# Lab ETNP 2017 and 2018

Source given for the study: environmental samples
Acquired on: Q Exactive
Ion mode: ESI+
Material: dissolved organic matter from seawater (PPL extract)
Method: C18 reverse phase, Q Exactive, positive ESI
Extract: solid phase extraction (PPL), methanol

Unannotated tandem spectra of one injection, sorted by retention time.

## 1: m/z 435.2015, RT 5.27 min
107.085 ... 721
109.065 ... 685
119.085 ... 778
121.101 ... 698
135.080 ... 760
145.101 ... 713
157.101 ... 899
169.101 ... 685
173.096 ... 749
183.117 ... 669
241.122 ... 686
255.138 ... 713
269.154 ... 669
283.133 ... 790
297.148 ... 999
311.164 ... 763
325.144 ... 867
339.159 ... 780
357.169 ... 943
385.161 ... 719
403.175 ... 747
417.183 ... 707

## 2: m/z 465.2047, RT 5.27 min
93.070 ... 991
95.049 ... 817
95.086 ... 887
105.070 ... 797
107.085 ... 919
109.065 ... 821
109.101 ... 813
119.086 ... 857
121.065 ... 841
121.101 ... 858
133.101 ... 999
135.080 ... 953
145.101 ... 953
157.101 ... 873
159.081 ... 806
161.096 ... 862
173.097 ... 859
313.143 ... 801
323.164 ... 809
327.159 ... 830
355.154 ... 836
387.180 ... 862

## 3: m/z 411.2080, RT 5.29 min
119.085 ... 692
121.101 ... 610
157.101 ... 731
159.117 ... 598
171.117 ... 763
189.091 ... 628
203.107 ... 591
213.127 ... 820
227.108 ... 732
231.101 ... 840
231.137 ... 598
241.122 ... 768
255.138 ... 813
259.133 ... 603
273.148 ... 754
283.134 ... 757
287.128 ... 767
301.144 ... 999
315.159 ... 789
319.155 ... 630
333.170 ... 862
361.164 ... 690

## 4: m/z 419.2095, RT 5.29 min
93.070 ... 152
107.086 ... 199
119.085 ... 174
133.101 ... 169
157.101 ... 153
161.096 ... 149
171.117 ... 170
173.096 ... 146
211.112 ... 156
281.118 ... 143
281.154 ... 224
295.170 ... 156
299.128 ... 146
313.180 ... 151
323.165 ... 159
327.159 ... 153
341.175 ... 276
359.187 ... 151
369.168 ... 189
387.183 ... 190
401.194 ... 246
419.208 ... 999

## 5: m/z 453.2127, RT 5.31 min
105.070 ... 738
107.086 ... 999
119.085 ... 862
121.101 ... 762
133.101 ... 938
135.080 ... 839
145.101 ... 795
149.096 ... 809
159.117 ... 749
173.096 ... 724
175.075 ... 743
201.091 ... 744
213.128 ... 836
227.107 ... 733
229.122 ... 868
241.123 ... 797
255.138 ... 914
283.133 ... 855
301.144 ... 757
315.159 ... 767
343.154 ... 876
357.172 ... 991

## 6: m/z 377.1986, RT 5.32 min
119.085 ... 268
157.101 ... 270
183.116 ... 289
211.113 ... 343
211.148 ... 269
225.128 ... 307
239.144 ... 347
243.138 ... 343
253.159 ... 306
257.155 ... 324
271.133 ... 332
271.169 ... 350
281.154 ... 381
285.149 ... 400
299.164 ... 672
313.180 ... 327
317.174 ... 303
327.159 ... 392
331.190 ... 301
345.170 ... 400
359.185 ... 638
377.196 ... 999

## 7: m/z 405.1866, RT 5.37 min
107.086 ... 110
119.085 ... 107
157.101 ... 104
159.117 ... 101
171.117 ... 126
183.117 ... 114
225.128 ... 107
239.143 ... 122
253.123 ... 127
267.138 ... 144
281.153 ... 133
285.148 ... 112
295.133 ... 107
299.164 ... 122
327.159 ... 167
327.195 ... 125
345.170 ... 127
355.154 ... 108
373.163 ... 130
387.176 ... 100
387.222 ... 144
405.189 ... 999

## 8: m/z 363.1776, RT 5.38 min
119.086 ... 308
157.101 ... 300
171.117 ... 349
187.112 ... 263
197.132 ... 257
225.128 ... 391
229.123 ... 300
239.143 ... 260
243.138 ... 291
253.122 ... 252
257.154 ... 454
267.138 ... 249
271.133 ... 345
285.149 ... 622
299.165 ... 261
303.159 ... 376
313.144 ... 350
317.175 ... 259
331.154 ... 406
345.170 ... 462
345.207 ... 282
363.179 ... 999

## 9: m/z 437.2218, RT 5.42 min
93.070 ... 319
95.086 ... 334
107.086 ... 351
109.065 ... 331
119.086 ... 353
121.101 ... 358
133.101 ... 330
157.101 ... 371
159.117 ... 327
171.117 ... 327
183.117 ... 305
211.112 ... 317
217.123 ... 316
225.128 ... 331
267.138 ... 328
281.154 ... 332
285.148 ... 302
327.160 ... 430
341.175 ... 405
359.186 ... 487
387.181 ... 394
437.223 ... 999

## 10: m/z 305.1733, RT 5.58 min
119.086 ... 177
129.018 ... 176
133.101 ... 185
143.086 ... 188
157.101 ... 265
159.117 ... 205
171.117 ... 243
173.132 ... 177
185.096 ... 210
185.133 ... 282
199.112 ... 194
199.148 ... 186
213.128 ... 176
227.143 ... 236
231.102 ... 179
245.117 ... 287
245.154 ... 318
259.170 ... 272
273.148 ... 172
287.164 ... 330
287.201 ... 350
305.174 ... 999

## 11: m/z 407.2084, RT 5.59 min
81.070 ... 212
107.086 ... 206
109.065 ... 227
119.085 ... 258
121.101 ... 275
123.081 ... 214
145.101 ... 212
157.101 ... 217
171.117 ... 265
185.132 ... 204
199.112 ... 231
241.122 ... 224
255.138 ... 227
269.154 ... 311
283.134 ... 203
283.169 ... 236
297.149 ... 267
315.159 ... 214
329.175 ... 336
357.168 ... 211
375.180 ... 278
407.212 ... 999

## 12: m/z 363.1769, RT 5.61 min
95.086 ... 254
107.085 ... 294
157.101 ... 257
159.117 ... 240
197.132 ... 279
225.128 ... 320
229.123 ... 242
243.138 ... 430
257.154 ... 356
271.133 ... 352
278.220 ... 416
285.149 ... 426
285.185 ... 296
296.230 ... 380
310.246 ... 358
313.143 ... 238
313.180 ... 261
331.154 ... 377
331.191 ... 263
345.168 ... 274
345.207 ... 260
363.178 ... 999

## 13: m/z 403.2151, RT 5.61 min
95.049 ... 113
95.086 ... 121
107.085 ... 101
109.065 ... 110
119.086 ... 125
121.101 ... 107
131.086 ... 98
133.101 ... 120
145.101 ... 104
157.101 ... 109
173.095 ... 103
199.112 ... 100
283.169 ... 108
297.185 ... 121
311.164 ... 128
325.180 ... 188
343.191 ... 99
353.173 ... 118
357.206 ... 102
371.185 ... 142
385.199 ... 154
403.210 ... 999

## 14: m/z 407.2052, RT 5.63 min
93.070 ... 203
95.086 ... 194
105.070 ... 203
107.086 ... 229
119.086 ... 234
145.101 ... 197
157.101 ... 170
171.117 ... 182
173.096 ... 196
227.143 ... 180
241.124 ... 191
255.139 ... 227
269.153 ... 200
297.149 ... 212
311.163 ... 197
315.159 ... 234
329.175 ... 230
347.185 ... 175
357.169 ... 236
375.178 ... 244
389.195 ... 245
407.211 ... 999

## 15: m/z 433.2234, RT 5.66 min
95.086 ... 677
107.085 ... 990
109.065 ... 781
109.101 ... 682
119.085 ... 970
121.101 ... 999
123.080 ... 589
133.101 ... 941
157.102 ... 846
159.117 ... 737
161.096 ... 606
171.117 ... 617
173.096 ... 603
185.132 ... 600
199.112 ... 647
267.138 ... 607
323.165 ... 621
341.174 ... 689
355.190 ... 599
373.202 ... 604
401.194 ... 681
415.248 ... 628

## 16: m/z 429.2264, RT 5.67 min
81.070 ... 152
93.070 ... 208
95.085 ... 202
107.086 ... 195
109.065 ... 167
109.101 ... 158
111.081 ... 151
119.086 ... 173
121.101 ... 240
131.086 ... 165
133.101 ... 174
145.101 ... 157
147.080 ... 175
157.101 ... 187
159.117 ... 166
161.096 ... 166
171.117 ... 172
173.096 ... 169
183.116 ... 150
187.123 ... 160
411.217 ... 159
429.230 ... 999

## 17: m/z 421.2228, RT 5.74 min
81.070 ... 251
93.070 ... 195
95.085 ... 288
105.070 ... 250
107.086 ... 266
119.086 ... 295
121.101 ... 254
123.081 ... 192
133.101 ... 269
145.101 ... 238
157.101 ... 200
159.117 ... 209
161.096 ... 281
173.096 ... 198
175.112 ... 225
183.117 ... 198
209.133 ... 206
269.153 ... 194
283.170 ... 247
311.164 ... 234
389.196 ... 261
421.228 ... 999

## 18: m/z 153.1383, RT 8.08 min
79.997 ... 27
88.004 ... 40
89.002 ... 496
97.010 ... 17
98.007 ... 239
100.014 ... 58
101.011 ... 121
110.017 ... 17
111.092 ... 17
112.018 ... 196
117.959 ... 145
118.967 ... 30
130.016 ... 16
135.970 ... 93
140.975 ... 55
153.139 ... 999

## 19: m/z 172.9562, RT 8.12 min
90.903 ... 272
99.003 ... 132
122.019 ... 649
131.930 ... 225
132.004 ... 149
145.035 ... 33
149.940 ... 818
150.014 ... 999
167.951 ... 79
172.956 ... 76
